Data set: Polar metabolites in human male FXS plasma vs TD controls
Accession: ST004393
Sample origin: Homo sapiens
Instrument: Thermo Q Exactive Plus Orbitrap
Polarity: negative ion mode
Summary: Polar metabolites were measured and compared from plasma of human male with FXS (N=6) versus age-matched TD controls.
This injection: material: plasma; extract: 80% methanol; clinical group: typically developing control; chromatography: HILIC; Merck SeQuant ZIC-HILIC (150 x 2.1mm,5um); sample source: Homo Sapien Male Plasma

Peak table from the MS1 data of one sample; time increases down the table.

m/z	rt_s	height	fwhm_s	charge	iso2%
201.113	147	8.4e4	11	-	-
122.897	149	7.8e5	7	-	-
222.897	149	4.7e5	11	-	-
166.887	149	2.7e5	10	-	-
189.997	149	2.2e5	16	-	-
148.062	149	1.3e5	6	-	-
317.034	149	1.2e5	14	-	-
140.034	149	1.1e5	6	-	-
155.070	149	9.0e4	6	-	-
224.894	150	5.5e5	11	-	-
173.990	150	2.8e5	10	-	-
513.155	150	1.9e5	19	1	-
137.023	150	1.8e5	20	-	-
129.031	150	1.7e5	76	-	-
94.992	150	1.2e5	69	-	-
233.067	150	1.1e5	5	-	-
144.066	150	8.4e4	6	-	-
226.891	152	1.9e5	10	-	-
146.024	152	1.4e5	123	-	-
116.902	152	1.3e5	9	-	-
127.075	152	1.2e5	66	-	-
154.086	152	7.2e4	6	-	-
124.039	153	6.3e5	303	-	-
206.996	153	5.3e5	13	-	-
108.044	153	3.7e5	20	-	-
155.035	154	2.0e5	33	-	-
142.040	154	1.9e5	37	-	-
158.035	154	1.6e5	11	-	-
122.071	154	1.3e5	27	-	-
119.043	154	1.3e5	7	-	-
241.120	154	1.1e5	47	-	-
211.061	154	9.3e4	14	-	-
187.097	154	9.2e4	21	-	-
152.034	154	7.3e4	9	-	-
167.107	154	7.0e4	7	-	-
266.018	156	5.5e5	14	2	-
171.011	156	7.4e4	11	-	-
180.033	157	6.4e5	17	-	-
249.926	157	1.2e5	18	-	-
110.974	157	1.0e5	13	-	-
